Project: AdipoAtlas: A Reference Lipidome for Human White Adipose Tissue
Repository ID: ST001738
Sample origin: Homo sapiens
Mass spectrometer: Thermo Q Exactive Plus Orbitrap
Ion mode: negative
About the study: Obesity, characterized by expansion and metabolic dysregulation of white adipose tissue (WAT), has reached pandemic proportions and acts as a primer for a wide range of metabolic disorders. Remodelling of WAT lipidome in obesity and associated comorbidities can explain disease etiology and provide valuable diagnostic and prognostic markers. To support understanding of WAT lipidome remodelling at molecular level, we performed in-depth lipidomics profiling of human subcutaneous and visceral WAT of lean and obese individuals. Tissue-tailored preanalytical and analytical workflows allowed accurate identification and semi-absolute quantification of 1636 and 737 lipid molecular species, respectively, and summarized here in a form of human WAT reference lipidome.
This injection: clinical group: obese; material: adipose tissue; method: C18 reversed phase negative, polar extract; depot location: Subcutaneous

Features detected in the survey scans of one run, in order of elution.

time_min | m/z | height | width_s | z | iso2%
19.18 | 939.603 | 1.1e5 | 17 | 1 | -
19.18 | 609.557 | 5.4e4 | 11 | 1 | -
19.18 | 743.605 | 3.9e4 | 12 | 1 | -
19.19 | 134.865 | 8.0e5 | 5 | - | -
19.25 | 900.595 | 4.7e5 | 19 | 1 | -
19.25 | 752.560 | 1.5e5 | 11 | 1 | 14
19.25 | 239.060 | 6.0e4 | 10 | - | -
19.25 | 962.565 | 3.7e4 | 16 | 1 | -
19.25 | 831.650 | 1.9e5 | 19 | - | -
19.25 | 968.582 | 1.7e5 | 23 | - | -
19.25 | 313.078 | 5.4e4 | 9 | 1 | -
19.25 | 801.629 | 4.9e4 | 11 | - | -
19.25 | 529.462 | 4.1e4 | 8 | - | -
19.26 | 806.592 | 4.2e5 | 19 | 1 | 15
19.27 | 874.579 | 6.8e4 | 20 | 1 | -
19.29 | 744.555 | 6.2e5 | 12 | 1 | -
19.29 | 812.542 | 1.0e5 | 12 | - | -
19.29 | 800.626 | 9.6e4 | 11 | - | -
19.29 | 612.557 | 5.8e4 | 10 | - | -
19.29 | 822.579 | 5.3e4 | 17 | - | -
19.29 | 899.637 | 4.2e4 | 17 | - | -
19.30 | 1037.573 | 4.3e4 | 25 | - | -
19.31 | 134.865 | 8.3e5 | 8 | - | -
19.31 | 832.651 | 4.3e4 | 11 | - | -
19.31 | 898.635 | 1.3e5 | 19 | - | -
19.31 | 746.561 | 7.0e4 | 11 | - | -
19.32 | 880.529 | 3.8e4 | 11 | 1 | -
19.33 | 698.513 | 4.1e4 | 10 | 1 | -
19.34 | 897.631 | 2.6e5 | 19 | - | -
19.34 | 965.618 | 1.0e5 | 23 | - | -
19.34 | 969.585 | 9.1e4 | 22 | - | -
19.34 | 1036.569 | 8.5e4 | 21 | - | -
19.34 | 813.546 | 4.5e4 | 12 | - | -
19.35 | 160.976 | 1.1e5 | 26 | - | -
19.37 | 1104.556 | 3.9e4 | 21 | - | -
19.38 | 133.012 | 4.3e4 | 46 | - | -
19.39 | 966.622 | 5.4e4 | 20 | - | -
19.40 | 826.642 | 6.2e4 | 10 | - | -
19.40 | 1033.606 | 4.7e4 | 21 | - | -
19.41 | 676.588 | 6.6e4 | 12 | 1 | -
19.43 | 134.866 | 3.7e5 | 8 | - | -
19.43 | 160.976 | 1.1e5 | 3 | - | -
19.44 | 105.017 | 9.1e4 | 47 | - | -
19.44 | 104.021 | 4.1e4 | 48 | - | -
19.47 | 625.561 | 6.4e4 | 12 | 1 | -
19.50 | 158.978 | 9.2e5 | 67 | - | -
19.50 | 624.557 | 1.5e5 | 11 | - | -
19.53 | 779.579 | 6.8e4 | 10 | - | -
19.54 | 158.978 | 9.8e5 | 4 | - | -
19.57 | 875.686 | 6.5e4 | 16 | 1 | -
19.57 | 101.934 | 4.4e4 | 22 | - | -
19.58 | 160.976 | 1.6e5 | 21 | - | -
19.58 | 648.594 | 5.4e4 | 8 | 1 | -
19.59 | 778.576 | 1.5e5 | 11 | - | -
19.59 | 709.543 | 1.0e5 | 15 | 1 | 27
19.59 | 682.531 | 9.0e4 | 13 | - | -
19.59 | 650.573 | 7.2e4 | 10 | 1 | -
19.59 | 716.523 | 4.1e4 | 8 | 1 | -
19.60 | 158.978 | 1.0e6 | 4 | - | -
19.60 | 158.975 | 6.6e5 | 4 | - | -
19.60 | 683.527 | 3.0e5 | 15 | 1 | 11
19.60 | 712.553 | 1.1e5 | 12 | 1 | -
19.60 | 293.176 | 9.5e4 | 17 | 1 | -
19.60 | 658.517 | 7.1e4 | 12 | 1 | -
19.60 | 655.507 | 5.9e4 | 10 | - | -
19.60 | 639.520 | 4.9e4 | 10 | - | -
19.64 | 629.492 | 5.9e4 | 10 | 1 | -
19.64 | 766.539 | 5.9e4 | 10 | 1 | -
19.65 | 159.975 | 8.7e4 | 30 | - | -
19.65 | 596.562 | 7.0e4 | 11 | - | -
19.65 | 116.921 | 6.7e4 | 27 | - | -
19.65 | 984.706 | 4.1e4 | 10 | - | -
19.65 | 665.536 | 4.1e4 | 7 | - | -
19.66 | 115.921 | 5.2e5 | 31 | - | -
19.66 | 100.933 | 3.6e5 | 30 | - | -
19.66 | 394.892 | 4.1e4 | 40 | - | -
19.66 | 156.981 | 4.1e4 | 22 | - | -
19.66 | 265.148 | 3.8e4 | 10 | - | -
19.66 | 872.683 | 3.8e4 | 9 | - | -
19.67 | 288.936 | 6.4e4 | 42 | - | -
19.68 | 527.447 | 1.9e5 | 10 | 1 | -
19.68 | 372.901 | 5.8e4 | 41 | - | -
19.68 | 424.911 | 5.0e4 | 24 | - | -
19.69 | 158.978 | 1.0e6 | 6 | - | -
19.69 | 430.928 | 9.1e4 | 38 | 1 | 21
19.69 | 458.879 | 6.5e4 | 24 | - | -
19.69 | 657.513 | 5.7e4 | 16 | - | -
19.69 | 1178.778 | 5.3e4 | 11 | 1 | 42
19.69 | 446.906 | 3.9e5 | 38 | - | -
19.69 | 453.926 | 5.1e4 | 33 | - | -
19.70 | 210.884 | 3.8e4 | 30 | - | -
19.70 | 356.924 | 3.7e4 | 37 | - | -
19.71 | 514.893 | 3.1e5 | 37 | - | -
19.71 | 304.914 | 9.7e4 | 48 | - | -
19.71 | 363.942 | 4.8e4 | 36 | - | -
19.72 | 612.549 | 1.8e5 | 10 | - | -
19.72 | 379.922 | 5.1e4 | 36 | - | -
19.73 | 724.872 | 5.7e4 | 16 | - | -
19.73 | 170.944 | 5.6e4 | 37 | - | -
19.73 | 384.875 | 4.1e4 | 39 | - | -
